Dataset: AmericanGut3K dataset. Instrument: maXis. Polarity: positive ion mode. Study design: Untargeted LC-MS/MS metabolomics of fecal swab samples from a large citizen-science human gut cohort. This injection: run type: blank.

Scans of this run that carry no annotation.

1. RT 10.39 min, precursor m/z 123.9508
mzs: [116.969,105.954,100.947,83.057,82.935]
intensities: [4528,6036,9999,5471,3961]

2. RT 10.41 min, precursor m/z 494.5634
mzs: [494.570,492.558,492.313,489.745,476.295,471.821,470.821,450.993,435.238,425.137,414.978,336.800,331.143,307.798,288.949,284.813,265.097,259.134,181.236,173.966,149.109,80.946]
intensities: [9999,378,398,398,358,636,517,656,716,537,716,517,576,457,457,656,497,517,378,358,795,457]

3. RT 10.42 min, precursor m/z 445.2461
mzs: [443.334,443.294,442.365,426.321,418.884,404.251,400.357,400.247,399.231,387.208,377.241,368.223,341.194,273.820,253.080,90.976,80.944]
intensities: [9999,8734,2594,1392,2024,1771,1329,1582,5000,1582,1075,2088,1012,2341,1835,1139,1139]

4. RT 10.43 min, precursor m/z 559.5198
mzs: [559.521,557.436,557.354,556.370,531.992,516.324,515.319,458.289,445.186,355.244,329.065,278.903,271.153,186.975,185.135,184.882,158.966,135.001,126.168,117.091,99.078,90.974]
intensities: [9999,387,497,608,276,856,1257,262,290,249,276,290,414,318,276,262,401,262,359,566,359,290]

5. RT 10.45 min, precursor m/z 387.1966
mzs: [387.198,385.289,385.252,362.789,349.120,345.011,341.191,341.109,293.217,291.006,283.142,227.083,216.918,177.162]
intensities: [9999,2309,1980,558,914,584,3198,584,812,710,533,558,507,457]

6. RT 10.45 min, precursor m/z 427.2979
mzs: [423.975,390.298,384.924,384.022,383.242,381.273,378.701,358.942,336.331,307.154,301.165,255.127,242.041,190.895,187.955]
intensities: [4080,4286,4488,3672,7144,3672,9999,3469,5916,6733,5511,6527,6327,5716,6527]

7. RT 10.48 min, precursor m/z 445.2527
mzs: [443.513,443.328,443.302,443.200,442.918,442.399,440.977,435.460,399.235,383.218,381.191,371.230,354.236,333.114,261.079,225.163,205.103]
intensities: [2111,9999,6997,3665,2111,2998,1888,3109,3888,2667,3109,1999,1999,2667,2444,3332,3109]

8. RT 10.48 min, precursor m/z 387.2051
mzs: [385.289,385.259,341.192,318.991,295.245,283.149,127.073,107.130,101.071]
intensities: [5692,9267,9999,1464,1301,4067,1951,3253,1870]

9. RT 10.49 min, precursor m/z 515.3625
mzs: [515.357,513.382,513.339,513.231,512.406,495.710,486.346,483.275,469.343,469.304,447.280,411.265,399.355,383.013,373.228,331.721,307.196,304.975,204.988,90.061,89.059,86.030]
intensities: [9999,501,526,451,451,652,576,501,451,451,576,702,451,426,526,476,551,601,476,652,576,652]

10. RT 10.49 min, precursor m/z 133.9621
mzs: [133.959,131.957,123.963,122.965]
intensities: [4929,282,9999,1088]

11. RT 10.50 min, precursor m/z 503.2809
mzs: [503.282,501.332,501.198,500.357,457.286,457.258,412.133,399.239,398.143,390.023,387.229,336.992,319.135,299.139,237.249,142.933,123.940,107.082]
intensities: [9999,426,365,365,1542,467,892,426,487,365,751,588,568,426,507,385,385,426]

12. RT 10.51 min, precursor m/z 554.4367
mzs: [552.343,551.631,551.366,551.313,526.302,489.063,484.376,481.758,433.216,430.910,418.987,407.298,359.197,272.232,271.153,245.058,203.131,134.091,133.090,133.081,89.054,87.044]
intensities: [2532,2279,4050,3417,2911,3671,2279,2279,2658,2152,2152,3291,3165,2152,3925,2279,2911,2911,3545,2152,2279,9999]
